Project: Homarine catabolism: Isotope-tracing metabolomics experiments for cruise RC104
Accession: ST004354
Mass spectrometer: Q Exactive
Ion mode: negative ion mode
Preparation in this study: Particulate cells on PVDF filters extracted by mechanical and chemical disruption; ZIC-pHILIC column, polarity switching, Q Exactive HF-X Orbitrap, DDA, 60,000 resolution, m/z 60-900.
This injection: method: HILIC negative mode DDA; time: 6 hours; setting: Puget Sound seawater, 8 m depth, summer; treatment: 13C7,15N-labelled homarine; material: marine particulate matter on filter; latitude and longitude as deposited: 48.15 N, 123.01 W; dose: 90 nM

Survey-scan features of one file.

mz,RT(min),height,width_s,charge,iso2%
217.0295,10.11,2.8e4,18,-,-
258.9822,10.11,2.4e4,13,-,-
149.0453,10.11,2.2e4,16,-,-
173.8304,10.11,1.5e4,7,-,-
242.1032,10.11,1.2e4,14,-,-
65.0133,10.13,9.9e4,13,-,-
133.0509,10.13,6.9e4,8,-,-
96.9209,10.13,6.0e4,11,-,-
93.0082,10.13,5.5e4,5,-,-
159.0668,10.13,5.3e4,13,-,-
111.0188,10.13,4.1e4,7,-,-
66.0085,10.13,3.9e4,30,-,-
268.9760,10.13,2.9e4,11,-,-
84.0191,10.13,2.7e4,15,-,-
184.0622,10.13,2.0e4,6,-,-
61.0167,10.15,5.6e4,11,-,-
210.9313,10.15,5.6e4,18,-,-
212.0186,10.15,3.3e4,16,-,-
172.9479,10.15,2.7e4,19,-,-
207.8984,10.15,2.5e4,18,-,-
311.9120,10.15,2.2e4,16,-,-
174.8266,10.15,2.1e4,23,-,-
129.0910,10.15,1.7e4,37,-,-
146.0966,10.15,1.6e4,8,-,-
215.0322,10.16,7.7e4,14,-,-
132.0655,10.16,5.1e4,17,-,-
166.8358,10.16,3.6e4,28,-,-
174.9458,10.16,2.6e4,17,-,-
156.9969,10.16,2.1e4,23,-,-
266.9784,10.16,1.5e4,11,-,-
159.9524,10.16,1.3e4,12,-,-
140.8715,10.19,6.7e4,23,-,-
330.9189,10.19,6.0e4,21,1,49
61.0361,10.19,4.9e4,14,-,-
216.9338,10.19,3.3e4,14,-,-
118.8894,10.19,3.3e4,17,-,-
211.2806,10.19,2.8e4,8,-,-
188.8185,10.19,2.8e4,27,-,-
232.9244,10.19,2.5e4,18,-,-
173.8284,10.19,2.3e4,27,-,-
329.9226,10.19,2.1e4,22,-,-
247.0821,10.19,2.0e4,10,-,-
214.9445,10.19,1.5e4,7,-,-
258.9211,10.21,4.9e4,18,-,-
174.8283,10.21,3.8e4,23,-,-
156.9901,10.21,3.7e4,12,-,-
119.9458,10.21,3.1e4,8,-,-
168.8314,10.21,2.6e4,20,-,-
132.0292,10.21,1.3e4,11,-,-
312.9084,10.22,7.8e4,20,1,46
131.0350,10.22,6.8e4,10,-,-
171.0668,10.22,6.6e4,17,-,-
228.9172,10.22,3.8e4,16,-,-
286.9121,10.22,3.4e4,17,-,-
272.8958,10.22,2.3e4,8,-,-
187.0617,10.22,2.1e4,9,-,-
252.0755,10.22,1.7e4,14,-,-
209.9337,10.22,1.7e4,18,-,-
171.8879,10.22,1.6e4,13,-,-
171.0192,10.22,1.3e4,36,-,-
98.9728,10.24,5.8e4,16,-,-
116.0027,10.24,5.4e4,10,-,-
128.9981,10.24,4.8e4,18,-,-
177.0396,10.24,4.5e4,19,-,-
212.9476,10.24,2.7e4,19,-,-
172.8313,10.24,2.7e4,21,-,-
225.0255,10.24,2.1e4,23,-,-
270.8987,10.24,1.7e4,13,-,-
169.8327,10.26,1.0e5,37,-,-
246.0570,10.26,6.0e4,61,-,-
150.8857,10.26,1.9e4,34,-,-
235.1211,10.26,1.6e4,17,-,-
176.9751,10.26,1.4e4,16,-,-
302.0257,10.29,4.6e4,10,-,-
171.8311,10.29,4.0e4,16,-,-
230.9142,10.29,2.4e4,18,-,-
276.9317,10.29,2.1e4,17,-,-
196.0642,10.29,1.7e4,13,-,-
61.0030,10.29,1.5e4,36,-,-
120.0192,10.29,1.4e4,13,-,-
328.1686,10.31,2.4e4,22,-,-
160.0614,10.31,1.6e4,34,-,-
145.0509,10.33,1.1e5,8,-,-
172.0275,10.33,2.3e4,45,-,-
69.0082,10.33,2.3e4,14,-,-
113.0344,10.33,2.0e4,14,-,-
104.0241,10.33,1.8e4,13,-,-
173.0461,10.33,1.7e4,11,-,-
220.9737,10.33,1.6e4,5,-,-
133.0397,10.33,1.5e4,39,-,-
202.0729,10.33,1.3e4,9,-,-
184.0621,10.33,1.2e4,9,-,-
138.8746,10.35,7.9e4,9,-,-
136.0506,10.35,7.1e4,8,-,-
131.0352,10.35,6.3e4,6,-,-
157.0511,10.35,4.4e4,15,-,-
159.0665,10.35,3.5e4,9,-,-
211.2804,10.35,2.7e4,11,-,-
152.0456,10.35,2.1e4,19,-,-
138.0298,10.35,1.6e4,14,-,-
